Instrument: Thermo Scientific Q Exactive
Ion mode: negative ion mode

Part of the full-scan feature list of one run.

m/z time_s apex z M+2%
98.949 112 3.7e6 - -
473.283 116 5.4e6 1 -
325.185 118 1.1e7 1 5
339.200 118 6.2e6 1 -
265.148 118 3.6e6 1 5
311.169 119 1.1e7 - -
297.153 119 3.7e6 1 -
251.969 119 1.4e7 2 -
252.968 119 1.0e7 2 -
253.966 120 2.2e6 2 -
224.919 122 3.5e6 1 67
321.174 122 3.5e6 1 8
293.630 125 2.6e6 2 -
432.222 125 2.5e6 1 -
292.623 125 3.6e6 2 -
286.623 127 4.0e6 2 -
279.615 127 7.7e6 2 -
355.286 128 2.3e6 - -
278.607 128 2.2e6 2 -
248.080 129 1.2e7 2 -
165.056 129 2.3e6 1 -
241.072 129 2.3e6 2 -
313.239 132 6.8e6 1 -
430.333 132 3.9e6 1 6
402.301 133 2.2e6 1 -
769.503 133 1.6e7 1 15
396.348 133 8.1e6 1 5
423.385 133 2.3e6 1 -
365.343 134 1.3e7 1 3
655.474 134 4.2e6 1 -
283.244 134 2.3e6 - -
327.233 134 4.6e8 1 3
363.327 134 3.3e6 1 -
295.610 134 3.1e6 2 -
246.008 134 2.7e6 1 -
355.264 134 5.8e6 1 -
357.280 134 2.9e6 1 -
359.296 134 2.2e6 1 -
381.337 135 7.5e6 1 7
337.311 135 4.4e6 1 -
331.264 135 3.4e7 1 3
631.473 135 6.5e6 1 -
339.327 135 3.7e6 - -
267.088 135 2.9e6 1 -
409.332 135 2.2e6 1 -
311.295 135 1.0e7 1 -
309.280 136 4.6e7 1 3
333.280 136 3.5e6 - -
368.317 136 2.6e6 1 -
329.249 136 8.2e7 1 -
607.473 136 5.5e6 1 -
611.505 136 4.4e6 1 -
399.221 136 2.3e6 - -
335.296 136 2.2e6 - -
303.031 136 2.1e6 - -
303.233 137 7.0e8 1 2
305.249 137 5.5e7 - -
307.264 137 4.5e7 1 -
297.280 137 2.1e7 - -
587.504 137 1.0e7 - -
286.604 137 3.1e6 - -
250.019 137 3.1e6 - -
344.288 137 3.1e6 - -
567.536 137 2.6e7 1 9
306.252 137 1.3e7 1 -
271.192 137 1.2e7 1 -
565.520 137 9.9e6 1 -
379.252 137 5.8e6 - -
588.508 137 4.9e6 1 -
298.284 137 4.3e6 1 -
279.082 137 3.5e6 - -
586.492 137 2.4e6 - -
283.264 138 2.3e9 1 2
248.024 138 7.3e7 1 1
301.217 138 2.7e7 1 -
110.976 138 2.5e7 - -
339.290 138 1.9e7 1 -
287.611 138 1.3e7 2 -
343.285 138 1.2e7 - -
295.264 138 6.1e6 1 -
284.116 138 4.4e6 3 -
353.306 138 4.2e6 1 -
585.489 138 3.4e6 - -
583.473 138 3.1e6 - -
467.374 138 2.3e6 - -
281.249 138 5.0e8 1 -
277.217 138 8.7e6 - -
561.489 138 3.0e6 1 -
345.282 138 2.3e6 - -
395.317 138 2.2e6 - -
269.249 138 4.3e7 1 2
563.505 138 1.1e7 1 -
367.285 139 4.6e6 - -
559.474 139 3.9e6 - -
254.623 139 3.3e6 - -
255.233 139 1.3e9 1 1
279.233 139 5.3e8 1 -
288.620 139 1.3e7 2 -
241.072 139 4.4e6 1 -
381.301 139 2.1e6 - -
341.270 139 1.2e7 1 -
285.207 139 6.7e6 - -
351.221 139 3.7e6 - -
325.275 139 2.2e6 - -
539.504 140 1.8e7 1 10
511.473 140 7.5e6 1 9
447.134 140 5.0e6 1 -
267.233 140 4.7e6 - -
537.489 140 4.6e6 1 -
253.218 140 1.8e7 1 -
241.218 140 1.3e7 1 -
315.254 140 9.4e6 1 13
535.473 140 5.4e6 1 -
285.098 140 2.5e6 - -
281.401 140 3.0e6 - -
255.363 140 1.2e7 1 -
425.327 140 4.8e6 1 -
227.202 141 1.9e7 1 -
311.259 141 8.8e6 1 -
343.228 141 3.7e6 - -
353.270 141 3.7e6 1 -
187.134 141 2.5e6 - -
409.296 141 2.2e6 - -
341.170 141 2.1e6 - -
297.244 141 5.2e7 1 2
231.087 141 2.6e6 - -
339.254 141 4.0e6 1 -
299.201 141 3.4e6 - -
397.296 141 2.6e6 1 -
279.083 141 2.4e6 - -
213.186 142 7.1e6 - -
293.176 142 4.4e6 1 -
323.223 142 2.2e6 - -
383.280 142 7.7e6 1 -
325.239 143 7.4e6 1 -
296.617 143 7.1e6 2 -
283.229 143 4.6e6 - -
255.367 143 3.4e6 1 -
283.421 143 2.8e6 1 -
173.118 143 3.8e6 - -
295.228 143 2.1e6 - -
695.312 143 5.6e6 1 -
244.138 144 3.9e6 1 -
199.170 144 1.8e7 1 -
94.981 144 9.0e6 - -
273.098 144 6.7e6 - -
129.056 144 5.1e6 - -
367.249 144 2.9e6 - -
270.216 144 4.1e6 - -
269.213 145 2.4e7 - -
165.041 145 1.3e7 - -
275.114 145 3.7e6 - -
319.228 145 2.4e6 1 -
461.250 145 1.2e7 2 -
299.259 145 1.1e7 1 -
185.155 145 6.7e6 1 -
355.249 145 3.0e6 1 -
259.082 145 2.2e6 - -
311.223 146 6.4e6 1 -
255.197 147 5.9e7 1 -
229.145 147 1.4e7 1 -
289.130 147 1.3e7 1 -
243.160 147 7.4e6 1 -
297.207 147 5.0e6 1 -
265.181 147 2.6e6 - -
205.160 147 3.8e7 1 -
341.234 147 9.9e6 1 -
283.192 148 1.2e7 1 -
171.139 148 1.8e7 1 -
314.078 148 2.1e6 - -
253.181 148 2.0e6 - -
80.917 148 9.4e6 - -
329.233 148 2.5e6 - -
313.079 148 1.2e7 - -
78.919 148 1.1e7 - -
273.135 149 1.5e7 1 -
241.181 149 6.4e6 1 -
413.291 149 4.1e6 - -
281.176 149 3.0e6 - -
417.590 149 2.9e6 1 -
455.338 149 2.0e6 - -
271.228 149 5.6e6 1 -
445.354 149 3.6e6 1 -
339.218 149 2.0e6 - -
253.145 149 7.5e6 1 -
155.002 149 6.6e6 - -
383.244 149 2.4e6 - -
211.134 150 6.3e6 1 -
325.202 150 4.0e6 1 -
434.266 150 1.0e7 - -
417.051 150 4.5e6 1 -
389.531 150 3.2e6 - -
327.219 150 2.9e6 - -
641.573 150 2.3e6 - -
157.123 151 1.8e7 1 -
374.245 151 8.1e6 - -
555.273 151 6.1e6 1 -
257.212 151 2.7e6 - -
420.331 151 2.8e6 - -
358.305 151 2.5e6 - -
417.322 151 6.0e8 1 4
80.917 151 3.3e7 - -
78.919 151 2.8e7 - -
239.060 151 2.5e7 - -
227.165 151 1.5e7 1 -
393.278 151 1.3e7 1 33
371.244 151 6.3e6 - -
202.091 151 6.2e6 - -
369.301 151 4.3e6 1 -
248.998 151 3.8e6 - -
613.542 151 3.6e6 1 -
401.291 151 3.3e6 - -
116.929 151 3.0e6 - -
240.059 151 2.9e6 - -
435.269 151 2.8e6 - -
496.274 151 2.1e6 - -
437.228 152 1.2e7 1 94
512.269 152 9.7e6 1 -
357.302 152 8.4e6 - -
409.196 152 7.8e6 1 -
403.306 152 7.6e6 - -
110.976 152 5.9e6 - -
223.029 152 5.9e6 - -
420.297 152 4.9e6 1 -
313.203 152 4.5e6 - -
390.537 152 2.6e6 - -
255.364 152 2.2e6 - -
383.208 152 2.2e6 - -
299.078 152 2.0e6 - -
257.240 152 3.5e6 - -
389.589 152 3.3e6 - -
399.239 152 2.9e6 - -
339.181 152 2.6e6 - -
389.582 152 3.9e6 1 -
381.193 152 2.9e6 - -
441.250 152 2.2e6 - -
299.114 153 6.8e6 1 -
483.274 153 3.6e6 1 -
388.994 153 3.4e6 1 -
389.291 153 1.6e9 1 3
507.273 153 3.2e7 1 3
329.270 153 1.5e7 1 -
389.048 153 1.3e7 1 -
411.193 153 6.9e6 1 -
343.177 153 5.3e6 - -
269.176 153 4.5e6 1 -
389.000 153 4.0e6 1 -
262.620 153 3.6e6 2 -
687.579 153 3.2e6 - -
241.057 153 2.4e6 - -
457.282 153 2.2e6 - -
166.051 153 7.1e6 - -
392.266 153 3.8e6 - -
297.098 153 2.7e6 - -
255.233 154 2.4e8 1 -
365.247 154 1.3e7 1 29
329.197 154 6.9e6 1 -
659.547 154 3.7e6 1 -
397.186 154 3.0e6 1 -
287.187 154 2.9e6 - -
343.213 154 2.6e6 - -
397.223 154 2.0e6 - -
299.187 154 1.5e7 1 -
283.119 154 7.7e6 1 -
443.229 154 2.4e6 - -
459.224 154 2.1e6 - -
173.046 154 1.2e7 1 -
375.276 154 7.6e6 1 -
229.108 154 6.7e6 - -
431.302 154 5.5e6 - -
213.150 154 4.7e7 1 -
389.538 154 1.1e7 1 -
227.202 154 5.7e6 1 -
373.260 154 4.8e6 - -
363.166 154 3.1e6 - -
167.035 154 3.1e6 - -
417.598 154 2.7e6 - -
357.265 154 2.6e6 - -
123.045 154 2.2e6 - -
385.151 154 2.1e6 - -
357.228 155 2.6e6 - -
281.140 155 2.2e6 - -
361.260 155 4.7e7 1 3
375.167 155 1.3e7 1 -
343.249 155 3.4e6 - -
543.427 155 3.3e6 1 -
401.182 155 2.9e6 - -
459.260 155 2.3e6 - -
473.218 155 1.8e7 1 -
359.172 155 1.4e7 1 -
241.145 155 8.8e6 1 -
143.108 155 6.0e6 - -
399.203 155 4.2e6 - -
401.218 155 3.9e6 - -
413.197 155 3.6e6 1 -
369.193 155 3.3e6 - -
385.223 155 2.9e6 - -
355.213 155 2.8e6 - -
457.245 155 2.8e6 - -
413.182 155 2.6e6 - -
369.156 155 2.4e6 - -
427.197 155 2.2e6 - -
353.161 155 2.2e6 - -
429.249 155 2.0e6 - -
415.198 156 5.8e6 1 -
279.124 156 3.1e6 - -
371.281 156 2.4e6 - -
216.981 156 6.1e6 - -
403.198 156 3.3e6 - -
445.245 156 2.1e6 - -
389.042 156 6.5e6 1 -
373.151 156 4.2e6 - -
347.171 156 4.0e6 - -
239.129 156 3.5e6 - -
269.103 156 3.2e6 - -
329.125 156 3.0e6 - -
421.208 156 2.4e6 - -
299.150 157 6.7e6 1 -
283.155 157 5.5e6 1 -
355.177 157 3.6e6 1 -
341.270 157 3.4e6 - -
341.161 157 3.4e6 1 -
229.181 157 2.4e6 - -
461.239 157 2.3e6 - -
263.628 157 3.8e6 2 -
297.171 157 2.8e6 - -
163.076 157 2.3e6 - -
325.166 157 2.2e6 - -
371.172 157 5.7e6 - -
389.183 157 5.2e6 1 -
433.317 157 3.7e6 1 -
383.172 157 2.2e6 - -
387.239 157 2.1e6 - -
257.103 158 1.3e7 1 -
357.192 158 7.5e6 1 -
433.208 158 6.6e6 - -
331.177 158 4.7e6 1 -
345.156 158 4.6e6 1 -
415.234 158 4.6e6 - -
387.203 158 3.7e6 - -
285.171 158 3.4e6 - -
341.197 158 3.1e6 - -
327.182 158 2.7e6 - -
169.051 158 2.6e6 - -
311.150 158 2.5e6 - -
333.229 158 2.2e6 - -
473.239 158 2.1e6 - -
125.061 158 2.1e6 - -
431.229 158 3.8e6 1 -
145.087 158 2.7e6 - -
405.213 158 2.4e6 - -
201.113 158 2.2e6 - -
303.109 158 2.1e6 - -
113.061 158 5.1e6 - -
297.135 158 4.8e6 1 -
385.187 158 3.3e6 - -
315.182 158 3.2e6 - -
403.234 158 2.9e6 - -
413.218 158 2.7e6 - -
281.103 158 2.5e6 - -
315.145 158 2.1e7 1 -
301.130 158 1.5e7 1 -
313.130 158 1.3e7 1 -
287.150 158 8.6e6 1 -
417.214 158 7.1e6 1 -
327.254 158 6.9e6 - -
255.124 158 5.5e6 - -
255.088 158 4.9e6 - -
303.145 158 4.8e6 - -
199.134 158 4.6e6 - -
429.213 158 3.5e6 - -
225.077 158 3.0e6 - -
355.141 158 2.4e6 - -
141.017 158 2.4e6 - -
488.247 158 2.1e6 - -
475.255 158 2.1e6 - -
357.156 159 6.0e6 1 -
187.098 159 5.0e6 - -
169.087 159 3.7e6 - -
269.140 159 3.6e6 - -
158.061 159 2.5e6 - -
153.092 159 2.5e6 - -
243.124 159 8.7e6 - -
387.167 159 4.6e6 - -
197.082 159 4.4e6 - -
295.119 159 3.6e6 - -
419.229 159 3.2e6 - -
211.098 159 3.2e6 - -
233.103 159 3.2e6 - -
111.045 159 2.2e6 - -
165.041 160 6.9e6 - -
129.092 160 4.2e6 - -
267.124 160 2.6e6 - -
163.123 160 2.3e6 - -
285.135 160 5.5e6 1 -
225.113 160 5.4e6 - -
225.062 160 5.2e6 - -
253.108 160 5.1e6 - -
227.093 160 5.1e6 1 -
345.192 160 4.4e6 1 -
